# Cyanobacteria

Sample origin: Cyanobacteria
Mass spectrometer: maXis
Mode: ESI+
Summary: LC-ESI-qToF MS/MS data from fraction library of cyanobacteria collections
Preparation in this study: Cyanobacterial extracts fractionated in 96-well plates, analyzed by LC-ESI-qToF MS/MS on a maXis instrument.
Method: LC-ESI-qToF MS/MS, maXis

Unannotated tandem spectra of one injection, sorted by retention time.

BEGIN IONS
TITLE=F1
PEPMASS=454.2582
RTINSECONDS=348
69.9944 87
109.0595 74
123.0485 70
164.0680 87
174.1444 70
210.1746 74
240.1501 81
243.0661 76
253.1529 70
258.0910 111
263.1292 76
283.1566 71
285.1932 68
311.1813 84
352.1142 81
357.1782 70
372.2374 78
376.2612 70
394.2597 106
407.2194 70
409.1617 81
454.2599 999
END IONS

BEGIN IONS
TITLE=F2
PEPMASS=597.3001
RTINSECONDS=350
130.0860 24
157.0469 44
181.1264 26
214.1292 31
215.1535 22
224.1683 31
245.1141 23
257.0954 22
267.0844 57
301.1762 24
408.2850 24
425.4991 25
437.2594 28
438.2632 32
463.2477 112
464.2492 64
465.2581 32
542.6459 25
561.3249 26
565.2774 45
579.6821 28
597.3049 999
END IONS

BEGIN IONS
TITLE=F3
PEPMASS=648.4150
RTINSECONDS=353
119.0825 97
133.1020 97
146.0602 106
210.1452 99
228.1030 112
240.8199 101
248.1261 121
254.1134 119
266.1356 202
278.0852 119
314.1060 103
319.2043 249
333.1894 97
380.1902 103
384.2917 95
405.2659 183
406.2200 108
421.1128 139
469.2994 103
499.1270 103
578.9006 97
648.4183 999
END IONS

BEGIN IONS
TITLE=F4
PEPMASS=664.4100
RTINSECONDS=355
155.0766 51
206.1203 52
224.1705 49
225.1712 66
246.1145 87
264.1536 102
269.0873 45
293.1393 60
296.1451 45
346.1680 49
365.1563 64
378.1867 91
409.2613 48
410.2168 87
410.2624 65
489.2934 54
505.2902 60
570.8270 48
587.7903 67
632.4012 64
662.3906 70
664.4185 999
END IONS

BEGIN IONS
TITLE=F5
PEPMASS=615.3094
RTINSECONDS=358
83.9427 87
113.0572 73
224.1628 111
271.0600 72
277.1430 75
292.2102 75
292.3565 82
297.1851 73
320.1382 73
320.2533 70
332.1579 75
393.1824 139
394.1991 113
403.1497 87
407.0783 70
455.2696 180
463.2462 119
483.3644 70
556.7561 97
561.6606 70
592.2509 70
615.3128 999
END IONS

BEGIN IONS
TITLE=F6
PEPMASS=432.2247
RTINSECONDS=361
96.8721 65
161.1682 92
168.0577 68
197.0801 75
212.1967 74
229.0602 67
251.0895 65
261.0133 77
287.1937 65
294.9188 84
295.1547 75
300.9412 63
313.1617 67
322.8656 65
338.8486 80
346.1790 65
366.8620 65
375.9105 80
391.6588 87
399.2145 79
416.4252 86
432.2285 999
END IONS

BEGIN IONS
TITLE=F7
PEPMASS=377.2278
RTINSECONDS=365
149.0098 50
149.0535 45
222.9054 41
235.1001 48
237.1768 57
243.0926 52
251.9416 44
279.1830 50
280.1971 47
289.1837 52
291.1197 45
293.2083 85
298.2195 56
299.0862 43
330.1881 59
335.1070 56
339.2112 48
352.1907 52
356.2236 48
367.2241 50
375.2111 115
377.2296 999
END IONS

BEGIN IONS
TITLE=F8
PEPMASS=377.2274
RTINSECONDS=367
131.0890 65
163.0790 65
189.8244 67
191.1017 63
217.7647 62
252.8492 94
263.2529 83
264.8539 75
277.2165 66
286.1657 66
307.1430 83
310.0732 73
313.1721 93
318.1689 67
319.3701 71
337.1981 90
347.2202 66
365.9056 69
374.2758 82
375.2184 85
375.2495 85
377.2301 999
END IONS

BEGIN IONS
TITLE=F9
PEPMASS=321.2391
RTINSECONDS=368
93.0722 87
99.0666 75
105.0705 80
111.0788 70
125.0971 84
139.1112 75
165.0931 72
171.0380 80
173.1006 84
177.0589 70
193.1819 75
196.0781 92
268.0898 102
283.2103 76
300.9112 91
303.1236 80
305.1945 91
305.2397 76
307.1707 83
319.1863 140
319.2264 95
321.2427 999
END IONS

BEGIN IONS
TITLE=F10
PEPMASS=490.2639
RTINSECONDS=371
189.0436 59
198.1152 66
214.9220 63
246.1464 60
252.1280 62
281.1374 59
288.9130 62
308.1238 56
350.1712 71
364.1714 64
365.1938 57
382.8418 68
401.1653 60
407.2277 62
419.1802 70
420.1999 56
422.2259 82
446.5189 67
446.8596 59
454.2913 149
488.2544 456
490.2646 999
END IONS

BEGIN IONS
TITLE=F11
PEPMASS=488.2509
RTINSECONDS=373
155.0739 63
232.1430 50
235.0939 59
240.0639 116
251.1537 85
258.9944 53
273.1388 47
302.1646 69
308.0854 55
365.1469 81
371.0903 52
406.2349 96
410.2740 51
436.2864 61
438.2666 85
442.3062 50
442.9385 58
457.2361 57
458.7823 49
473.7687 68
478.3939 64
488.2535 999
END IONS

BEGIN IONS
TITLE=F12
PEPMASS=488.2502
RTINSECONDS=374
78.9798 21
147.0143 21
205.1480 21
212.2023 22
238.9518 22
250.1390 70
250.1691 23
273.0630 22
297.9272 22
375.2774 24
387.0240 26
387.1924 21
398.2682 21
406.2272 38
419.1842 46
421.2295 21
422.2196 38
424.1818 38
464.8559 22
485.2743 22
485.3561 25
488.2542 999
END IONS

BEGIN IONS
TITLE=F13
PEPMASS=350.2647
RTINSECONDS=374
131.1527 47
159.1127 49
187.0320 45
195.1399 70
213.2125 49
225.0441 51
233.1478 62
235.2159 44
285.1328 59
288.1623 50
302.8914 55
309.9783 62
314.1307 57
315.2601 54
318.0551 77
329.0966 55
348.2851 139
350.2667 999
END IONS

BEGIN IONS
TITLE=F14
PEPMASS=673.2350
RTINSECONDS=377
135.0518 97
208.1653 63
212.2038 103
217.0925 67
339.9336 68
344.0340 62
364.1902 62
377.2310 92
417.2088 85
547.3210 278
548.3235 110
591.3078 282
592.3243 129
609.2382 484
610.2435 189
611.2329 311
612.2490 165
629.2394 190
630.2466 63
671.2422 854
671.3153 84
673.2381 999
END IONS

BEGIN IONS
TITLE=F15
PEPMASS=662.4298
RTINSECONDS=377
55.9807 67
100.1104 51
187.1164 50
196.1683 336
224.1650 102
225.1691 54
235.0359 48
235.1244 48
266.1354 60
268.1452 48
310.1605 51
397.3053 207
398.3076 101
407.1312 50
410.2040 50
419.2897 53
481.1447 55
538.9979 51
597.2983 65
653.5487 50
660.4416 77
662.4366 999
END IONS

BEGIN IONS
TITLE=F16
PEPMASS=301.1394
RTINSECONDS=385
98.9754 77
137.1181 67
147.1131 55
156.0393 64
159.1125 64
163.1473 60
171.1054 101
183.0544 69
184.1629 55
213.1279 58
213.1483 70
231.9516 57
236.1384 63
246.0711 87
253.1146 69
258.2866 70
266.1377 77
276.1433 57
282.2492 54
301.1424 999
END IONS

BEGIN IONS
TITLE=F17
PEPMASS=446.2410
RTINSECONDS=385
106.0704 38
161.1080 45
175.0989 42
178.1223 46
184.9687 60
196.0917 37
211.1190 51
214.9187 37
221.0960 43
246.1241 37
280.1266 40
311.2196 38
316.1478 56
334.6802 48
335.1319 37
366.9336 37
381.0091 41
410.2671 96
419.1662 37
439.3133 37
443.2882 70
446.2438 999
END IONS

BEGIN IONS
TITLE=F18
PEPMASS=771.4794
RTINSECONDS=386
117.0904 67
123.0793 69
137.0971 69
172.0780 72
214.1170 79
221.9373 67
273.1811 102
301.1477 74
313.0799 79
337.1170 89
385.1697 79
435.3549 71
473.2525 85
492.1738 79
509.1817 72
566.1888 79
636.6933 110
655.2179 69
656.3035 74
704.4601 71
769.1424 85
771.4844 999
END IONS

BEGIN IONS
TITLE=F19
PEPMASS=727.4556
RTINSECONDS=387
140.0707 120
171.0666 75
196.1701 70
212.1994 60
217.1277 72
297.1787 70
329.2302 67
335.1396 77
335.2198 72
337.1431 103
341.2621 63
392.2731 64
592.7654 75
604.7269 92
607.2797 78
633.3788 61
644.5986 67
650.3115 64
669.6600 66
683.3060 103
717.3249 84
727.4575 999
END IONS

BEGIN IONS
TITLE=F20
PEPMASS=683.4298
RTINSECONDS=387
212.2052 92
221.0667 112
225.1755 82
287.0923 89
293.1028 98
337.0079 82
360.8932 92
374.8072 92
393.1922 96
408.1934 192
461.2218 197
463.2364 89
464.2768 84
479.2487 112
597.3118 103
598.3071 96
600.3102 98
602.5361 85
615.3133 229
637.3008 116
662.4512 84
683.4281 999
END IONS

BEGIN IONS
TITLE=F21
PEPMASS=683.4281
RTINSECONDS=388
142.1322 64
180.0989 59
212.2066 74
214.1521 74
231.1006 66
275.1025 55
291.1294 65
302.2541 61
344.2552 59
401.1688 61
457.2567 62
479.2251 72
503.2260 55
529.2913 64
547.7803 60
586.7711 55
597.2964 69
597.3387 81
615.3118 85
637.2886 92
677.1900 56
683.4321 999
END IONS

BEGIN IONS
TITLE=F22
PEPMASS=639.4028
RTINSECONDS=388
128.0416 122
133.9920 90
135.0580 83
184.1198 100
198.1486 96
213.2007 83
214.1171 83
224.1651 151
291.1940 90
302.2230 92
357.2268 87
360.2514 137
363.2182 137
386.7966 83
395.1518 92
426.2089 111
452.0874 89
467.3143 233
593.7587 94
607.4164 94
637.3651 96
639.4081 999
END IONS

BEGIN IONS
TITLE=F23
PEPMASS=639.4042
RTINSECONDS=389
158.9068 46
186.0315 47
205.1295 49
226.9512 49
230.1365 55
280.1601 47
340.2087 51
360.2496 68
361.2574 52
363.2122 87
365.2620 48
425.1741 47
439.2427 45
464.9372 49
467.3104 129
468.3098 52
468.7346 55
556.8271 63
567.8290 46
594.8118 67
636.3835 52
639.4069 999
END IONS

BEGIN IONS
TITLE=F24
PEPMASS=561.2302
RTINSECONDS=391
65.8932 24
83.0897 24
145.0396 25
191.1046 113
192.1071 43
205.1219 138
206.1267 36
227.0289 28
245.1157 56
285.1057 25
316.0914 27
334.1620 25
354.2612 24
359.1841 87
360.1942 25
407.1952 25
467.7009 27
490.2904 27
517.7378 26
543.2924 24
558.3499 28
561.2329 999
END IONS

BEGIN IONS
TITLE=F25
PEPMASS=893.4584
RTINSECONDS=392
157.0705 48
261.1801 50
312.2179 48
378.2675 59
393.1832 92
439.2528 61
463.2444 52
465.1389 52
481.2710 50
561.2602 47
581.8013 50
597.3033 363
598.3055 198
599.3083 83
615.3147 999
616.3140 445
616.5948 55
617.3167 147
641.2723 49
649.8644 46
729.1647 50
765.0856 47
END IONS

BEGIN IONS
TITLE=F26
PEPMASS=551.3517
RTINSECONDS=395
101.0615 57
185.0852 48
188.0677 46
193.1153 45
201.1098 55
221.0991 44
227.1719 46
237.1060 45
271.1519 45
317.9058 48
325.1472 49
449.8008 50
460.1256 45
484.8231 50
509.3437 50
518.2858 48
524.8725 46
533.3746 52
548.2160 73
549.2067 66
549.2722 54
551.3546 999
END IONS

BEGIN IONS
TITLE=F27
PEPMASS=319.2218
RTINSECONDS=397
78.9142 88
114.8695 88
133.0603 74
146.1079 73
151.0997 107
179.0689 81
211.1071 73
219.0965 73
223.1641 68
225.1837 67
241.1066 74
246.1237 87
249.1148 74
258.9295 85
266.7090 76
283.1290 74
292.1213 74
295.1193 88
314.9311 81
317.1248 67
317.2073 360
319.2233 999
END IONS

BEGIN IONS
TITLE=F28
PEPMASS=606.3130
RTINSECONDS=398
224.1608 84
227.0697 98
300.2227 98
308.8994 93
336.9270 81
344.1591 81
353.2763 86
354.2234 86
360.2311 93
365.2885 81
380.7721 84
383.3476 86
395.3534 81
406.2350 129
411.1647 95
418.8321 81
488.2478 224
491.2706 93
523.9105 91
566.0054 86
603.5127 84
606.3156 999
END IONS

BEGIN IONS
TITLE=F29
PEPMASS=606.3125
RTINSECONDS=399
215.0856 59
263.1236 140
336.1354 63
349.0921 56
360.2585 55
382.1686 59
393.2134 56
406.2448 58
416.7298 58
423.2234 81
450.1605 57
451.9232 57
453.2867 74
481.4246 80
488.2494 217
489.2664 56
490.2510 66
531.2769 60
532.8011 57
558.2990 61
604.3814 62
606.3170 999
END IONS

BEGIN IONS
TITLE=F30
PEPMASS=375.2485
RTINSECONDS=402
115.0681 16
131.0841 15
133.1017 17
140.1081 17
157.0827 14
160.9883 15
175.0462 18
181.0804 14
204.1412 16
223.0862 14
247.1712 15
263.1198 15
277.1939 14
283.1427 14
284.8500 15
291.9006 16
305.2545 14
315.1964 14
320.3482 15
357.3092 18
373.1821 27
375.2513 999
END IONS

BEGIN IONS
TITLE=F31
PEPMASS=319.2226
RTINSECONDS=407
105.0725 90
109.9176 80
130.0836 101
151.1041 83
155.0144 81
169.1948 85
171.9686 83
190.9228 83
210.1227 80
219.7547 107
219.8786 90
233.8991 90
238.7980 78
242.1066 81
242.9125 94
270.9097 83
307.0068 80
307.1393 130
308.2950 81
315.2394 90
317.2140 242
319.2242 999
END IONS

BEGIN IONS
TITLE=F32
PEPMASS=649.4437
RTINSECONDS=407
131.0889 90
166.9859 94
248.1176 105
291.1467 81
301.0410 85
314.1731 88
320.3880 85
362.9379 103
364.2692 83
370.2395 92
406.2923 90
418.1406 113
430.9190 90
494.8408 85
535.1970 83
561.9210 90
583.6564 79
585.3936 90
600.8273 92
606.2011 81
632.2723 131
649.4480 999
END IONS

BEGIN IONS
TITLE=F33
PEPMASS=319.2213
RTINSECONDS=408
133.0929 59
175.0776 45
180.9523 52
206.9497 66
207.0528 49
207.1359 66
220.9338 52
225.8721 62
230.1036 77
234.9019 49
245.0891 55
245.1483 62
276.1671 74
283.7098 59
284.1176 62
285.2407 49
298.1577 60
308.9212 56
309.0052 73
317.1296 48
317.2155 82
319.2249 999
END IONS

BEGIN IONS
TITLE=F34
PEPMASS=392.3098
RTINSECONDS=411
121.0979 81
162.9391 63
166.0919 58
178.9869 98
212.1616 74
248.9993 71
272.0837 58
278.0952 68
295.1474 70
299.1755 60
301.0099 62
301.9430 84
311.1603 58
329.1506 63
343.1890 62
348.0623 77
349.1772 58
354.1826 60
363.0288 58
364.8894 70
379.2167 57
392.3127 999
END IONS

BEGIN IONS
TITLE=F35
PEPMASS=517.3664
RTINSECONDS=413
153.1293 69
180.0964 70
183.2351 60
232.0337 82
234.1061 80
270.0651 64
313.1472 69
342.1648 62
345.2312 60
363.1312 82
374.2986 64
397.3074 67
411.2782 65
435.9744 77
452.8244 82
468.8382 62
490.7624 67
499.1537 60
511.2325 79
515.2773 70
515.7789 75
517.3716 999
END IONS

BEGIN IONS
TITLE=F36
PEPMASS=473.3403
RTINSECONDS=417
109.1015 51
164.0569 63
188.1476 48
212.2001 87
274.9815 51
298.1412 58
317.2048 53
325.1234 65
347.1581 61
360.8792 50
363.2112 85
370.9572 58
375.0473 84
381.1973 51
381.2556 56
392.8146 56
398.6588 61
406.3015 54
417.2493 69
431.7016 62
449.5072 57
473.3457 999
END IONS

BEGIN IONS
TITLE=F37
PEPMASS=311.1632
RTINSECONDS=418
103.8887 74
140.8353 61
154.1610 70
180.7920 49
201.1020 54
215.0450 61
226.9626 49
248.9183 61
251.1636 282
252.1670 67
254.9492 53
255.8844 47
260.9847 86
262.1210 55
270.3177 47
276.8724 50
298.1134 70
299.9997 63
304.9568 74
309.1280 46
311.1645 999
END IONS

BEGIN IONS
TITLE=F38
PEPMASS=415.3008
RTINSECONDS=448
132.9869 59
180.2002 71
193.9125 59
207.1772 96
221.1808 53
245.2223 56
253.1334 56
267.2003 62
276.1596 66
293.2437 96
318.1823 67
344.1773 57
367.2822 164
370.2502 55
392.6784 63
392.8480 59
394.2418 55
397.2885 164
406.1790 65
411.3258 62
413.3253 833
415.3012 999
END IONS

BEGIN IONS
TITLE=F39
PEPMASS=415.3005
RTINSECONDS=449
111.0418 41
137.0970 43
140.9602 40
143.0832 45
161.1327 44
176.2231 42
212.2662 50
235.1428 49
250.2248 41
272.8889 58
288.9333 66
293.2447 42
298.9211 48
309.2409 90
312.2253 66
338.2815 41
356.1936 53
367.2847 60
386.7463 47
397.2939 142
413.3235 512
415.3027 999
END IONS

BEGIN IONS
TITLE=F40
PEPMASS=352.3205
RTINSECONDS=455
95.0839 897
103.0745 500
109.1022 545
137.1323 500
142.1589 965
148.9879 681
153.0038 534
177.8943 534
178.0536 601
209.1488 999
210.1826 897
210.2065 511
240.2651 534
252.2324 556
253.2260 500
305.2239 579
309.0540 534
311.2235 556
331.2873 511
335.2977 704
336.9898 590
350.3241 534
END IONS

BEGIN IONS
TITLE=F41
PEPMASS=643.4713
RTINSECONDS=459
151.1066 13
204.8021 13
213.2039 12
223.1487 12
226.9517 12
237.0421 16
268.7520 13
275.1393 13
305.1927 12
335.2237 11
362.2392 18
392.3165 18
431.1425 12
451.1709 13
453.1653 19
463.2784 12
483.2006 13
485.1833 11
591.2743 12
626.4206 12
641.3503 25
643.4774 999
END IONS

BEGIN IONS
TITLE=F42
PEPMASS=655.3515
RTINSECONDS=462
108.0203 98
156.1410 83
189.1251 92
212.2046 282
238.9880 89
259.9169 87
304.1146 87
374.2360 83
374.3020 119
381.9026 121
387.2109 119
409.2107 96
416.7363 117
427.2214 311
470.2947 103
510.8036 96
543.1430 85
602.7835 90
638.3280 121
652.3443 94
652.4532 98
655.3537 999
END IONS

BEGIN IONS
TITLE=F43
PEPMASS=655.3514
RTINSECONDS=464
212.2000 73
231.0639 61
275.1614 62
291.1750 106
330.2268 71
336.8534 62
375.1491 58
395.7250 61
409.2134 103
410.2162 99
427.2272 94
428.2222 65
438.1328 57
464.2883 57
466.2418 88
518.6293 58
548.2173 69
565.8612 69
579.7710 64
637.3393 155
638.3635 90
655.3549 999
END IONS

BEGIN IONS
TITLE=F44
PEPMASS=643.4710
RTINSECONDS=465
95.0915 90
158.9995 87
212.2034 89
212.9100 85
213.2092 85
226.9527 82
234.1817 85
269.1300 105
335.2411 80
392.3237 85
406.2193 99
442.2718 78
449.2434 85
483.7320 92
488.2425 92
492.8759 87
529.8176 85
566.2643 105
575.2850 92
575.3900 78
585.2722 80
643.4752 999
END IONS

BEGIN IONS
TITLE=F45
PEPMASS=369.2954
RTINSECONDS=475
156.1419 52
172.0995 56
197.1698 52
201.9638 60
212.1995 127
213.2130 49
280.7710 52
298.3300 69
299.1591 49
321.1266 63
352.3692 59
353.2363 43
358.9417 55
366.7481 76
367.2553 73
369.2985 999
END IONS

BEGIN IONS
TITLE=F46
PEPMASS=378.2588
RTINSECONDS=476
107.9709 51
133.0835 59
151.0990 35
167.0645 35
174.9384 39
224.0685 35
226.9619 40
234.1855 68
236.1660 39
297.9750 36
307.3099 41
311.1977 33
341.2042 35
342.2345 32
354.9507 37
361.1046 33
361.3290 36
368.3038 42
373.1324 33
376.2463 138
376.3121 33
378.2610 999
END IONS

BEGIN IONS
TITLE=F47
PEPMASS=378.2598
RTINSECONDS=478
125.0435 58
147.9447 84
159.0371 54
174.9462 58
211.0929 55
212.2048 61
213.2063 76
225.2199 63
234.1483 60
234.1921 81
237.8665 66
242.9152 58
263.0263 67
296.1497 57
332.6586 82
339.2215 58
356.6964 60
359.2028 84
361.2405 70
376.2460 207
376.3147 87
378.2601 999
END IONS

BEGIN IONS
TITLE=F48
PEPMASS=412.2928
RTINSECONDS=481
100.9915 62
119.0890 59
162.9491 58
199.8445 76
202.9771 75
216.0700 62
230.9252 59
233.1050 66
259.7859 63
291.1091 73
310.2444 62
341.2410 71
342.2198 69
368.9114 61
371.1526 102
376.3197 999
377.3211 282
378.3312 62
378.7863 68
409.7898 59
410.3178 61
412.2976 490
END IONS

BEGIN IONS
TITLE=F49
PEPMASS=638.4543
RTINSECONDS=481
97.0600 96
142.1226 86
155.1066 107
156.1637 102
157.1528 96
163.1514 165
199.0827 113
212.2014 999
213.2017 298
214.2074 88
224.1103 105
225.0170 102
275.1718 94
362.9281 133
367.1892 98
389.2471 105
518.7481 111
524.3847 96
525.3647 90
537.7136 109
635.4560 135
636.8895 88
END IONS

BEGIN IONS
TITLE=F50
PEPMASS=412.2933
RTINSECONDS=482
204.1117 20
219.1738 22
241.0331 26
241.9486 29
251.0261 23
277.9658 19
284.1723 21
287.2012 22
301.1377 21
321.7789 23
322.9797 24
326.0848 26
336.2190 18
340.2236 18
355.8929 20
363.1502 19
371.1630 20
376.3187 999
377.3217 292
378.3262 21
381.3243 19
412.2947 295
END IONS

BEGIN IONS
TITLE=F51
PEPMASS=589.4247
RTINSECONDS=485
152.0697 100
175.1098 85
211.1397 81
287.2341 81
290.1018 83
291.1333 85
296.1196 131
301.1794 81
308.8686 94
310.1537 152
333.1824 83
333.2078 81
360.1791 102
360.8820 90
401.1973 87
441.1643 87
441.3064 90
443.2529 131
460.8140 81
537.7283 92
577.8098 87
589.4293 999
END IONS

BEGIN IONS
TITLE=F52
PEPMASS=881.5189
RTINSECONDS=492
131.0522 57
267.0182 48
311.1318 49
317.0969 59
351.6881 55
384.2170 64
441.3347 54
461.1163 71
546.3554 49
597.5620 57
601.1776 58
640.1129 57
683.8148 53
696.4243 55
698.4172 59
767.2996 49
808.7602 52
809.4895 54
875.3063 61
879.0792 69
879.5496 55
881.5229 999
END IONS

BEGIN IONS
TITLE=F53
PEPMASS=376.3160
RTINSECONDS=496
141.9497 43
159.0801 43
168.9904 35
179.1521 62
202.0369 44
220.9277 37
234.1862 75
237.1216 52
243.1297 56
265.9108 38
300.9340 52
305.9789 36
313.2600 45
319.1423 40
336.8471 38
338.4198 49
342.1759 37
365.8826 46
374.2156 82
374.2527 39
374.2982 81
376.3188 999
END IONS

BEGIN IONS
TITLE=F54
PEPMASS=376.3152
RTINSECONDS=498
94.9927 28
167.0786 27
226.9521 34
234.1837 51
239.8697 36
249.1440 27
264.8960 29
282.9961 33
302.0435 26
310.9499 26
313.8100 29
318.1370 45
334.2877 29
342.2129 25
345.9567 36
347.1461 29
349.9144 24
355.1913 26
362.0665 33
374.2284 48
374.3220 30
376.3201 999
END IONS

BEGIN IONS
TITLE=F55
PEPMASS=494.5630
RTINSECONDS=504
90.9735 93
167.0983 81
167.1421 89
169.9898 95
198.0554 104
207.9922 74
212.2019 76
213.2116 131
220.0991 83
242.2852 110
266.1174 110
285.1013 102
294.9479 89
312.1006 110
325.1640 74
378.8392 87
384.3409 95
392.2871 78
424.8976 125
477.9390 74
491.3248 104
494.5628 999
END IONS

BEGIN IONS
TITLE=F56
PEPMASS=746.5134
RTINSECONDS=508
155.9377 65
158.0225 72
319.1512 289
320.1548 85
352.9628 60
379.2324 65
392.2438 65
406.7178 58
467.5593 61
475.1995 63
501.7899 79
522.2817 58
530.3470 162
531.3480 79
535.0912 58
535.2547 78
535.3212 221
536.3262 129
579.5141 62
680.3489 66
744.4890 180
746.5169 999
END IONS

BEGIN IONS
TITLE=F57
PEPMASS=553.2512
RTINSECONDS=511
119.0825 59
141.0759 65
152.1039 56
177.1091 61
196.1420 67
212.1935 59
253.1623 72
262.8748 55
266.2645 55
286.8729 55
288.9272 58
305.1123 55
306.2119 70
352.8465 58
395.8407 59
415.2717 74
420.8857 64
493.5528 56
518.8162 68
549.2349 61
551.0603 61
553.2523 999
END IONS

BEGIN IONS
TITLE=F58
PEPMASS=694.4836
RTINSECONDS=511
142.1228 276
181.1570 206
203.1143 244
204.1142 142
212.2003 999
213.2013 151
214.2016 133
221.1212 145
239.1280 251
240.1346 118
249.1164 158
267.0868 122
267.1229 459
268.1253 120
285.1369 307
425.9091 122
496.3183 208
497.3300 167
691.4229 174
691.4907 242
692.4552 154
694.4886 461
END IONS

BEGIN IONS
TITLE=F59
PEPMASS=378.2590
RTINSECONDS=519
145.9431 35
152.0230 50
153.1367 28
234.1748 73
235.1885 42
236.1877 36
250.1660 31
251.1712 29
265.2069 42
268.1289 36
294.1294 33
295.2330 33
305.2168 39
313.2564 36
321.1972 31
327.0776 28
337.6951 32
361.2827 40
371.0518 38
376.2358 65
376.3192 370
378.2626 999
END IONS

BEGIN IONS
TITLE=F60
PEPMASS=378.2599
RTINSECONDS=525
159.9928 60
167.0734 72
234.1824 85
238.2080 64
241.8900 61
263.1302 69
294.7546 94
297.3711 78
307.1814 58
335.8654 55
351.2486 66
353.8385 56
375.2391 72
376.2538 102
376.3205 344
376.3774 55
378.2614 999
END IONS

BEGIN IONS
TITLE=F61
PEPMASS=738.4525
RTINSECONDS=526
226.9533 81
230.9377 99
267.1620 89
277.3259 81
295.1580 108
399.2303 93
399.2979 85
427.0441 108
466.3020 151
468.9076 85
512.8228 85
532.3371 95
551.6733 87
603.7683 89
603.8026 91
604.3749 85
623.3506 85
662.7813 85
705.0850 85
734.5125 85
735.4908 108
738.4519 999
END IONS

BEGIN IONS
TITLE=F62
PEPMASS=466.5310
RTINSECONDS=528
135.0585 47
151.0378 75
178.0771 60
226.9588 51
242.2797 51
247.0868 61
247.2057 52
262.9295 53
304.7610 61
319.1880 58
351.2441 47
351.8599 69
352.2520 50
353.3026 50
364.0986 48
374.2905 51
403.1924 52
412.0248 79
421.8560 51
424.1976 50
447.2713 58
466.5331 999
END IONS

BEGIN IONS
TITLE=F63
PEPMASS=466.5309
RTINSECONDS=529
135.0537 69
154.1008 62
167.0188 53
193.0706 75
219.0847 59
226.9524 60
239.2127 57
242.2979 67
261.7169 52
270.3260 59
279.1808 65
285.1017 67
301.3199 60
319.2231 66
350.9452 59
352.2813 65
421.3525 53
434.0262 70
443.1967 69
444.8450 62
458.3715 72
466.5318 999
END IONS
